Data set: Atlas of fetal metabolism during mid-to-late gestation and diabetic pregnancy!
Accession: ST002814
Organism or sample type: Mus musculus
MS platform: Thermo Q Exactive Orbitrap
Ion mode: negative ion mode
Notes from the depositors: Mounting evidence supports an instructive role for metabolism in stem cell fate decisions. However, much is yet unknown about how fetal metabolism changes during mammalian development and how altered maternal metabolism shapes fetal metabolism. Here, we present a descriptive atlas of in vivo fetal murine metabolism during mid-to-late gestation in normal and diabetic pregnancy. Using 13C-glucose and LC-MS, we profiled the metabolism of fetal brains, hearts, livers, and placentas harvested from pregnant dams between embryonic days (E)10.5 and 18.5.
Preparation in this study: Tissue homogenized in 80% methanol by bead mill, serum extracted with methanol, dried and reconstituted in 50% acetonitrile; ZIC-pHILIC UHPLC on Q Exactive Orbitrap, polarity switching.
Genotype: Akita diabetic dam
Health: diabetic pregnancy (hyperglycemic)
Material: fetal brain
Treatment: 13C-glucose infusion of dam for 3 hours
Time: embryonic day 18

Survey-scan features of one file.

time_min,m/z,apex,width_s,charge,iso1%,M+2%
8.30,662.1468,1.7e5,15,1,29,-
8.30,132.0684,9.8e4,15,-,-,-
8.30,154.0109,7.8e4,18,-,-,-
8.30,132.0121,7.6e4,28,-,-,-
8.30,132.0448,7.4e4,24,-,-,-
8.30,634.1516,6.1e4,15,-,-,-
8.30,612.1130,3.7e4,12,-,-,-
8.30,243.0979,3.2e4,15,-,-,-
8.30,324.0565,2.6e4,12,-,-,-
8.30,303.0581,2.3e4,15,-,-,-
8.30,304.0608,2.1e4,12,-,-,-
8.35,273.0375,2.1e5,34,-,-,-
8.35,549.0988,2.1e5,21,1,16,-
8.35,349.0637,1.7e5,18,-,-,-
8.35,659.1121,1.4e5,15,1,28,-
8.35,305.0466,8.9e4,12,-,-,-
8.35,670.1646,8.3e4,18,1,23,-
8.35,162.0218,8.1e4,18,-,-,-
8.35,558.0624,7.4e4,18,-,-,-
8.35,206.0118,7.1e4,21,-,-,-
8.35,307.0535,6.7e4,12,-,-,-
8.35,354.0715,6.4e4,15,-,-,-
8.35,306.0503,5.8e4,15,-,-,-
8.35,191.0887,5.3e4,34,-,-,-
8.35,290.0335,4.9e4,18,-,-,-
8.35,308.0981,3.9e4,12,-,-,-
8.35,416.0254,3.8e4,15,-,-,-
8.35,94.9915,3.5e4,37,-,-,-
8.35,185.0262,3.2e4,21,-,-,-
8.35,318.0589,3.1e4,15,-,-,-
8.35,478.0887,2.6e4,12,-,-,-
8.35,95.0034,2.4e4,21,-,-,-
8.35,129.0569,2.3e4,25,-,-,-
8.40,343.0190,2.0e5,15,-,-,-
8.40,192.9871,6.4e4,15,-,-,-
8.40,162.0394,6.0e4,25,-,-,-
8.40,248.9830,5.5e4,18,-,-,-
8.40,571.0807,4.9e4,18,-,-,-
8.40,191.0276,4.3e4,31,-,-,-
8.40,345.0254,4.0e4,12,-,-,-
8.40,530.1043,4.0e4,15,-,-,-
8.40,194.0113,3.6e4,15,-,-,-
8.40,468.1279,3.2e4,37,-,-,-
8.40,208.0454,2.5e4,37,-,-,-
8.40,274.1039,2.4e4,18,-,-,-
8.40,178.9021,1.5e4,28,-,-,-
8.45,429.0567,1.8e5,18,1,14,-
8.45,366.0424,1.7e5,18,-,-,-
8.45,495.0408,9.6e4,15,-,-,-
8.45,224.0225,8.6e4,18,-,-,-
8.45,260.0226,4.9e4,18,-,-,-
8.45,427.0518,4.6e4,15,-,-,-
8.45,171.0287,4.1e4,12,-,-,-
8.45,498.0748,4.1e4,12,-,-,-
8.45,409.0420,4.0e4,15,-,-,-
8.45,184.9670,3.9e4,31,-,-,-
8.45,337.0405,3.5e4,25,-,-,-
8.45,355.0511,3.1e4,19,-,-,-
8.45,184.9514,2.9e4,25,-,-,-
8.45,372.9699,2.3e4,15,-,-,-
8.45,143.0699,2.2e4,46,-,-,-
8.45,186.1125,2.2e4,44,-,-,-
8.45,247.0482,2.0e4,12,-,-,-
8.50,119.0245,2.3e5,9,-,-,-
8.50,150.9930,1.4e5,22,-,-,-
8.50,914.1269,1.1e5,15,-,-,-
8.50,598.0340,1.0e5,12,-,-,-
8.50,362.0309,7.5e4,19,-,-,-
8.50,313.0034,5.8e4,31,-,-,-
8.50,144.0050,4.2e4,25,-,-,-
8.50,390.9806,3.7e4,31,-,-,-
8.50,317.1095,3.0e4,19,-,-,-
8.50,382.9945,2.5e4,19,-,-,-
8.50,225.0258,2.5e4,12,-,-,-
8.50,122.0234,2.2e4,40,-,-,-
8.50,238.1077,2.1e4,37,-,-,-
8.50,137.0261,1.9e4,34,-,-,-
8.50,190.9823,1.8e4,15,-,-,-
8.50,246.9608,1.6e4,37,-,-,-
8.50,230.9853,1.6e4,34,-,-,-
8.55,429.0304,1.8e5,25,1,38,-
8.55,515.0538,1.6e5,19,1,16,-
8.55,533.0645,1.5e5,15,-,-,-
8.55,628.0553,1.3e5,15,-,-,-
8.55,290.9670,1.2e5,22,-,-,-
8.55,229.0821,9.8e4,22,-,-,-
8.55,750.0564,7.2e4,12,-,-,-
8.55,239.0158,6.0e4,22,-,-,-
8.55,253.0128,5.9e4,12,-,-,-
8.55,302.9954,5.3e4,19,-,-,-
8.55,190.9893,4.5e4,34,-,-,-
8.55,319.0424,4.2e4,15,-,-,-
8.55,106.5058,3.8e4,19,-,-,-
8.55,294.9928,3.6e4,19,-,-,-
8.55,166.0132,3.2e4,28,-,-,-
8.55,399.0404,3.0e4,12,-,-,-
8.55,304.5395,2.9e4,12,-,-,-
8.55,417.0513,2.8e4,12,-,-,-
8.55,224.0819,2.4e4,25,-,-,-
8.55,401.0049,2.2e4,19,-,-,-
8.61,379.0274,2.3e5,15,1,17,-
8.61,612.0923,1.9e5,15,1,23,-
8.61,258.0377,1.8e5,25,-,-,-
8.61,611.0890,1.4e5,15,-,-,-
8.61,503.9981,1.2e5,19,-,-,-
8.61,171.0399,1.1e5,22,-,-,-
8.61,426.0513,1.1e5,22,-,-,-
8.61,182.9370,1.0e5,28,-,-,-
8.61,425.9273,9.7e4,25,3,58,-
8.61,425.9909,9.6e4,19,-,-,-
8.61,447.9898,9.3e4,22,1,32,-
8.61,212.5063,8.1e4,19,-,-,-
8.61,426.0448,8.0e4,19,-,-,-
8.61,147.0090,7.4e4,15,-,-,-
8.61,146.9809,7.1e4,34,-,-,-
8.61,191.9962,6.1e4,22,-,-,-
8.61,400.0543,5.9e4,19,-,-,-
8.61,425.9970,5.8e4,12,-,-,-
8.61,360.0154,4.8e4,12,-,-,-
8.61,364.0267,4.8e4,12,-,-,-
8.61,158.9237,4.7e4,19,-,-,-
8.61,116.9845,4.6e4,16,-,-,-
8.61,117.0044,4.3e4,16,-,-,-
8.61,426.0595,3.6e4,12,-,-,-
8.61,171.9994,3.6e4,25,-,-,-
8.61,161.0077,3.2e4,28,-,-,-
8.61,616.1476,3.1e4,12,-,-,-
8.61,134.9598,2.9e4,40,-,-,-
8.61,94.9546,2.6e4,49,-,-,-
8.61,128.9791,2.6e4,34,-,-,-
8.61,129.0022,2.4e4,31,-,-,-
8.61,94.9692,2.3e4,40,-,-,-
8.61,117.0539,2.3e4,34,-,-,-
8.61,93.0332,2.2e4,43,-,-,-
8.61,305.5430,2.1e4,12,-,-,-
8.61,208.9966,2.0e4,19,-,-,-
8.61,166.0429,1.6e4,28,-,-,-
8.66,253.0493,2.3e5,34,-,-,-
8.66,115.0490,1.6e5,34,-,-,-
8.66,243.0267,1.4e5,19,-,-,-
8.66,120.0279,1.4e5,19,-,-,-
8.66,193.0269,1.2e5,37,-,-,-
8.66,73.0281,1.1e5,25,-,-,-
8.66,589.0238,8.9e4,13,-,-,-
8.66,464.0464,7.8e4,16,-,-,-
8.66,189.0505,7.7e4,19,-,-,-
8.66,312.0249,4.7e4,9,-,-,-
8.66,172.9568,4.0e4,46,-,-,-
8.66,251.0028,3.9e4,19,-,-,-
8.66,339.0562,3.5e4,16,-,-,-
8.66,192.0127,3.2e4,31,-,-,-
8.66,357.0666,3.1e4,12,-,-,-
8.66,286.0328,3.0e4,16,-,-,-
8.66,274.0409,2.5e4,25,-,-,-
8.66,74.0314,2.2e4,16,-,-,-
8.71,567.0395,2.1e5,19,-,-,-
8.71,708.0586,1.8e5,16,1,20,-
8.71,849.0776,1.2e5,13,-,-,-
8.71,202.0710,5.7e4,31,-,-,-
8.71,323.0770,4.6e4,31,-,-,-
8.71,147.0771,4.2e4,28,-,-,-
8.71,313.1706,3.5e4,19,-,-,-
8.71,330.0702,3.3e4,13,-,-,-
8.71,117.0513,2.8e4,13,-,-,-
8.71,350.0486,2.5e4,16,-,-,-
8.71,157.0858,2.1e4,34,-,-,-
8.76,467.0896,1.9e5,22,1,21,12
8.76,398.1293,1.1e5,22,-,-,-
8.76,351.0986,9.3e4,25,-,-,-
8.76,180.0032,5.1e4,22,-,-,-
8.76,990.0962,4.9e4,13,-,-,-
8.76,172.0238,4.7e4,37,-,-,-
8.76,195.9682,4.7e4,22,-,-,-
8.76,464.0959,2.7e4,13,-,-,-
8.76,105.9345,2.6e4,43,-,-,-
8.76,308.1538,2.1e4,13,-,-,-
8.76,95.0040,1.9e4,16,-,-,-
8.81,444.0309,2.2e5,19,-,-,-
8.81,161.9924,2.0e5,22,-,-,-
8.81,340.9965,1.6e5,19,-,-,-
8.81,141.0075,1.5e5,22,-,-,-
8.81,986.1245,1.3e5,12,-,-,-
8.81,140.0329,1.2e5,22,-,-,-
8.81,140.0031,1.1e5,22,-,-,-
8.81,585.0513,9.9e4,16,-,-,-
8.81,726.0691,8.3e4,12,-,-,-
8.81,179.9905,6.8e4,19,-,-,-
8.81,223.9931,5.4e4,19,-,-,-
8.81,464.0043,4.6e4,12,-,-,-
8.81,303.0000,3.8e4,12,-,-,-
8.81,318.9769,3.7e4,13,-,-,-
8.81,78.9500,3.3e4,25,-,-,-
8.81,332.0380,3.2e4,16,-,-,-
8.87,233.0771,1.6e5,16,-,-,-
8.87,407.1061,1.6e5,12,-,-,-
8.87,260.0882,9.5e4,19,-,-,-
8.87,139.9888,9.4e4,22,-,-,-
8.87,146.0162,7.7e4,16,-,-,-
8.87,276.0830,7.5e4,16,-,-,-
8.87,147.0198,7.2e4,12,-,-,-
8.87,140.0013,7.2e4,16,-,-,-
8.87,295.0804,4.8e4,16,-,-,-
8.87,274.1402,4.7e4,12,-,-,-
8.87,447.0944,4.4e4,16,-,-,-
8.87,160.0236,3.8e4,16,-,-,-
8.87,280.9070,3.6e4,12,-,-,-
8.87,539.1481,3.6e4,12,-,-,-
8.87,78.9652,3.5e4,22,-,-,-
8.87,488.0574,3.4e4,12,-,-,-
8.87,269.0900,3.1e4,16,-,-,-
8.87,102.0263,3.1e4,12,-,-,-
8.92,246.0723,1.8e5,13,-,-,-
8.92,190.0345,1.6e5,19,-,-,-
8.92,167.9960,1.6e5,19,-,-,-
8.92,362.0785,1.5e5,13,-,-,-
8.92,240.0175,1.4e5,22,-,-,-
8.92,303.0938,1.3e5,13,-,-,-
8.92,201.0506,1.1e5,16,-,-,-
8.92,182.9341,9.8e4,19,-,-,-
8.92,503.1605,7.6e4,31,-,-,-
8.92,231.0264,6.9e4,19,-,-,-
8.92,448.1117,5.5e4,9,-,-,-
8.92,139.9972,5.0e4,16,-,-,-
8.92,140.0210,5.0e4,19,-,-,-
8.92,254.0527,5.0e4,9,-,-,-
8.92,292.0670,4.2e4,22,-,-,-
8.92,644.1791,3.0e4,12,-,-,-
8.97,364.0642,2.4e5,12,-,-,-
8.97,259.9700,2.1e5,18,-,-,-
8.97,136.0223,2.0e5,12,-,-,-
8.97,170.9957,1.9e5,82,-,-,-
8.97,219.9771,1.7e5,25,-,-,-
8.97,400.9884,1.7e5,12,-,-,-
8.97,297.9546,1.5e5,12,-,-,-
8.97,618.0020,1.4e5,9,-,-,-
8.97,140.0169,1.4e5,22,-,-,-
8.97,252.9236,1.3e5,25,-,-,-
8.97,179.1203,1.3e5,28,-,-,-
8.97,476.9831,1.3e5,12,-,-,-
8.97,400.0403,1.0e5,15,-,-,-
8.97,342.0561,1.0e5,16,-,-,-
8.97,336.0689,9.3e4,15,-,-,-
8.97,379.0678,9.0e4,15,-,-,-
8.97,217.0455,9.0e4,12,-,-,-
8.97,498.9665,8.7e4,12,-,-,-
8.97,440.0330,7.6e4,12,-,-,-
8.97,276.9781,6.7e4,19,-,-,-
8.97,396.0814,5.7e4,22,-,-,-
8.97,210.0069,5.5e4,22,-,-,-
8.97,232.0211,5.4e4,16,-,-,-
8.97,234.9129,5.1e4,28,-,-,-
8.97,268.0490,4.2e4,12,-,-,-
8.97,311.1680,4.1e4,37,-,-,-
8.97,415.1014,3.3e4,12,-,-,-
9.02,96.9789,2.3e5,12,-,-,-
9.02,96.9586,2.2e5,9,-,-,-
9.02,357.9466,2.1e5,19,-,-,-
9.02,326.9879,2.1e5,15,-,-,-
9.02,394.0663,1.9e5,22,-,-,-
9.02,404.0521,1.9e5,19,-,-,-
9.02,291.0116,1.8e5,12,-,-,-
9.02,140.0528,1.4e5,25,-,-,-
9.02,574.9597,1.3e5,12,-,-,-
9.02,431.0352,1.3e5,22,-,-,-
9.02,122.9055,1.2e5,22,-,-,-
9.02,103.0022,1.2e5,22,-,-,-
9.02,362.9955,1.2e5,22,-,-,-
9.02,715.9784,1.1e5,12,-,-,-
9.02,609.0634,1.0e5,12,-,-,-
9.02,318.9880,1.0e5,15,-,-,-
9.02,420.0205,9.4e4,15,-,-,-
9.02,439.0845,9.2e4,22,-,-,-
9.02,335.1006,8.6e4,15,-,-,-
9.02,264.0370,8.1e4,37,-,-,-
9.02,300.9777,7.9e4,15,-,-,-
9.02,287.9941,7.7e4,19,-,-,-
9.02,176.9600,7.4e4,12,-,-,-
9.02,175.9454,7.1e4,15,-,-,-
9.02,235.0128,7.1e4,22,-,-,-
9.02,694.9193,6.7e4,12,-,-,-
9.02,320.9798,6.7e4,12,-,-,-
9.02,176.9418,6.0e4,15,-,-,-
9.02,377.9208,5.9e4,19,-,-,-
9.02,268.9825,5.5e4,15,-,-,-
9.02,336.9991,5.3e4,22,-,-,-
9.02,284.2668,3.6e4,176,-,-,-
9.02,177.0393,3.1e4,50,-,-,-
9.07,263.0354,1.9e5,25,-,-,-
9.07,272.9233,1.8e5,18,-,-,-
9.07,433.9414,1.7e5,18,-,-,-
9.07,314.8794,1.5e5,28,-,-,-
9.07,398.9544,1.4e5,15,-,-,-
9.07,387.1164,1.4e5,22,-,-,-
9.07,523.9972,1.4e5,22,-,-,-
9.07,133.0064,1.3e5,19,-,-,-
9.07,255.9120,1.3e5,18,-,-,-
9.07,201.0368,1.1e5,25,-,-,-
9.07,455.9236,1.1e5,18,-,-,-
9.07,135.9437,1.0e5,25,-,-,-
9.07,163.0236,1.0e5,31,-,-,-
9.07,261.0373,9.9e4,15,-,-,-
9.07,125.0230,8.6e4,19,-,-,-
9.07,256.9094,8.2e4,18,-,-,-
9.07,225.0605,8.1e4,19,-,-,-
9.07,672.9366,7.7e4,12,-,-,-
9.07,239.0763,7.1e4,18,-,-,-
9.07,219.0352,6.8e4,28,-,-,-
9.07,375.0089,6.7e4,12,-,-,-
9.07,141.0178,6.6e4,22,-,-,-
9.07,382.9948,5.7e4,12,-,-,-
9.07,292.7895,5.3e4,12,-,-,-
9.07,137.9391,5.2e4,31,-,-,-
9.07,256.9168,5.2e4,18,-,-,-
9.07,553.8996,5.1e4,15,-,-,-
9.07,206.0659,4.9e4,15,-,-,-
9.07,159.0285,4.4e4,12,-,-,-
9.07,156.9349,4.1e4,18,-,-,-
9.07,139.0056,3.6e4,34,-,-,-
9.07,245.0270,3.4e4,28,-,-,-
9.12,294.9268,2.1e5,18,-,-,-
9.12,560.1385,2.0e5,18,-,-,-
9.12,179.0834,1.7e5,19,-,-,-
9.12,280.0126,1.2e5,25,-,-,-
9.12,531.9178,1.1e5,15,-,-,-
9.12,416.9651,9.8e4,25,-,-,-
9.12,336.8699,9.8e4,15,-,-,-
9.12,182.9549,8.7e4,92,-,-,-
9.12,134.0569,7.9e4,25,-,-,-
9.12,179.0868,7.3e4,25,-,-,-
9.12,203.0661,7.0e4,25,-,-,-
9.12,496.9312,6.7e4,19,-,-,-
9.12,176.9097,6.3e4,15,-,-,-
9.12,96.9812,5.3e4,18,-,-,-
9.12,135.0602,4.7e4,19,-,-,-
9.12,299.0015,3.3e4,19,-,-,-
9.12,651.8764,3.2e4,12,-,-,-
9.17,299.0142,2.0e5,31,-,-,-
9.17,275.0213,1.9e5,12,-,-,-
9.17,238.9762,1.9e5,15,1,26,-
9.17,133.0170,1.6e5,19,-,-,-
9.17,96.9574,1.6e5,19,-,-,-
9.17,512.8209,1.4e5,19,-,-,-
9.17,543.0283,1.3e5,19,-,-,-
9.17,414.8446,1.2e5,19,-,-,-
9.17,132.9919,1.2e5,19,-,-,-
9.17,133.0196,1.2e5,22,-,-,-
9.17,195.0198,1.2e5,15,-,-,-
9.17,316.9533,1.2e5,22,-,-,-
9.17,432.8553,1.1e5,19,-,-,-
9.17,396.9905,1.1e5,25,-,-,-
9.17,276.0243,1.1e5,15,-,-,-
9.17,225.9839,1.1e5,18,-,-,-
9.17,96.9941,1.0e5,35,-,-,-
9.17,738.9819,1.0e5,13,-,-,-
9.17,171.9995,9.2e4,16,-,-,-
9.17,105.0179,7.1e4,40,-,-,-
9.17,519.0506,7.0e4,19,-,-,-
9.17,137.0241,6.8e4,25,-,-,-
9.17,641.0055,6.3e4,13,-,-,-
9.17,198.9167,5.6e4,28,-,-,-
9.17,133.0215,5.4e4,19,-,-,-
9.17,72.9916,5.0e4,22,-,-,-
9.17,488.8757,4.9e4,12,-,-,-
9.17,629.8943,4.9e4,12,-,-,-
9.17,434.8629,4.2e4,22,-,-,-
9.17,261.0067,3.7e4,22,-,-,-
9.17,406.0319,3.4e4,47,-,-,-
9.17,315.9569,3.3e4,15,-,-,-
9.17,330.8786,2.7e4,16,-,-,-
9.17,91.0297,2.7e4,81,-,-,-
9.17,105.9345,2.3e4,204,-,-,-
9.23,133.0181,2.4e5,22,-,-,-
9.23,71.0124,2.2e5,22,-,-,-
9.23,266.9671,1.6e5,15,-,-,-
9.23,133.9987,1.4e5,15,-,-,-
9.23,133.0328,1.3e5,22,-,-,-
9.23,134.0323,1.3e5,22,-,-,-
9.23,194.9730,1.2e5,19,-,-,-
9.23,231.9936,1.0e5,22,-,-,-
9.23,118.0123,1.0e5,19,-,-,-
9.23,308.0566,9.3e4,35,-,-,-
9.23,134.0113,8.8e4,19,-,-,-
9.23,135.0022,8.3e4,19,-,-,-
9.23,133.0355,7.7e4,13,-,-,-
9.23,133.0040,7.3e4,19,-,-,-
9.23,134.9779,6.4e4,19,-,-,-
9.23,192.0501,6.3e4,15,-,-,-
9.23,412.8682,6.3e4,22,-,-,-
9.23,394.8452,5.4e4,22,-,-,-
9.23,457.9849,5.1e4,19,-,-,-
9.23,510.8591,5.1e4,19,-,-,-
9.23,460.9951,4.4e4,12,-,-,-
9.23,196.8936,4.4e4,25,-,-,-
9.23,378.9805,4.3e4,19,-,-,-
9.23,476.9571,4.2e4,16,-,-,-
9.23,610.7980,4.0e4,13,-,-,-
9.23,574.9335,3.9e4,13,-,-,-
9.23,475.0288,3.9e4,16,-,-,-
9.23,184.9322,3.5e4,32,-,-,-
9.23,133.9947,3.3e4,16,-,-,-
